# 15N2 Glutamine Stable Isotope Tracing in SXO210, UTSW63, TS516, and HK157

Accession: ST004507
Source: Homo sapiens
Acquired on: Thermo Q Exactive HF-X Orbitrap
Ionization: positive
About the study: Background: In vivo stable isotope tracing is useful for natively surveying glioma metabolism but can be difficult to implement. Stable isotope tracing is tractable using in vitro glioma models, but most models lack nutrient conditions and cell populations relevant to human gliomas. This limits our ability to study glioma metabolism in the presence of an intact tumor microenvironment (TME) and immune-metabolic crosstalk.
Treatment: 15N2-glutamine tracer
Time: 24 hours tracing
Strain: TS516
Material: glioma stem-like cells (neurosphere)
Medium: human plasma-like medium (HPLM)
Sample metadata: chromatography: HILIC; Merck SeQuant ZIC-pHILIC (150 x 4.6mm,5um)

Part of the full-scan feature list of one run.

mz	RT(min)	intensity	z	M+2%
672.909	1.10	3.1e5	-	-
810.555	1.10	3.0e5	-	-
723.506	1.10	2.9e5	-	-
502.372	1.10	2.8e5	-	-
839.633	1.10	2.7e5	-	-
635.454	1.10	2.7e5	-	-
377.262	1.10	2.4e5	-	-
781.592	1.10	2.2e5	-	-
771.511	1.10	2.0e5	-	-
480.333	1.10	2.0e5	-	-
300.859	1.10	1.9e5	-	-
714.541	1.10	1.6e5	-	-
748.546	1.10	1.6e5	-	-
502.345	1.12	2.6e5	-	-
401.260	1.12	2.0e5	-	-
748.525	1.12	1.8e5	-	-
243.182	1.12	1.5e5	-	-
584.354	1.12	1.5e5	-	-
694.420	1.13	2.7e5	2	-
628.380	1.13	2.5e5	2	-
716.934	1.13	2.0e5	-	-
760.459	1.13	1.6e5	-	-
423.274	1.13	1.6e5	-	-
794.566	1.13	1.6e5	-	-
854.580	1.13	1.5e5	-	-
732.191	1.13	1.1e5	-	-
465.284	1.13	8.2e4	-	-
650.393	1.15	2.3e5	-	-
136.112	1.15	2.2e5	-	-
760.975	1.15	1.6e5	-	-
760.198	1.15	1.4e5	-	-
692.404	1.15	1.4e5	-	-
421.258	1.15	1.2e5	-	-
677.557	1.15	1.1e5	-	-
748.580	1.15	1.1e5	-	-
692.519	1.15	1.0e5	-	-
78.173	1.17	3.1e5	-	-
631.564	1.17	2.7e5	-	-
738.445	1.17	2.2e5	-	-
450.356	1.17	2.2e5	-	-
814.556	1.17	2.0e5	-	-
482.419	1.17	2.0e5	-	-
183.077	1.17	1.9e5	-	-
456.403	1.17	1.8e5	-	-
332.278	1.17	1.6e5	-	-
785.651	1.17	1.6e5	-	-
681.441	1.17	1.6e5	-	-
604.351	1.17	1.5e5	-	-
702.561	1.17	1.5e5	-	-
163.132	1.17	1.4e5	-	-
97.076	1.17	1.4e5	-	-
451.359	1.17	1.2e5	-	-
872.768	1.17	9.7e4	-	-
193.158	1.17	7.6e4	-	-
325.247	1.19	3.1e5	-	-
370.367	1.19	1.8e5	-	-
733.614	1.19	1.6e5	-	-
513.319	1.19	1.6e5	-	-
789.545	1.19	1.5e5	-	-
131.162	1.19	1.3e5	-	-
731.574	1.19	1.3e5	-	-
342.335	1.19	1.2e5	-	-
877.802	1.19	1.1e5	-	-
843.591	1.19	7.4e4	-	-
84.044	1.21	8.2e4	-	-
331.339	1.23	1.5e5	-	-
648.377	1.23	1.1e5	-	-
195.123	1.23	1.1e5	-	-
655.563	1.23	8.6e4	-	-
390.275	1.23	6.7e4	-	-
137.132	1.23	6.1e4	-	-
425.344	1.25	2.7e5	-	-
402.347	1.25	2.3e5	-	-
876.797	1.25	1.7e5	-	-
78.174	1.25	1.5e5	-	-
311.232	1.25	1.2e5	-	-
562.342	1.25	1.2e5	-	-
426.374	1.25	1.0e5	-	-
521.334	1.25	9.1e4	-	-
584.855	1.25	8.6e4	-	-
107.085	1.25	8.6e4	-	-
201.105	1.25	8.2e4	-	-
105.069	1.25	7.3e4	-	-
579.523	1.25	6.2e4	-	-
760.513	1.25	5.3e4	-	-
99.091	1.27	1.3e5	-	-
246.151	1.27	1.3e5	-	-
358.206	1.27	1.0e5	-	-
357.354	1.27	1.0e5	-	-
426.194	1.27	6.3e4	-	-
155.106	1.29	2.0e5	-	-
816.572	1.29	1.1e5	-	-
560.326	1.29	1.0e5	-	-
74.097	1.29	8.0e4	-	-
516.300	1.29	7.9e4	-	-
137.096	1.29	7.6e4	-	-
211.168	1.29	7.3e4	-	-
840.571	1.31	1.0e5	-	-
263.081	1.31	9.1e4	-	-
153.090	1.31	8.0e4	-	-
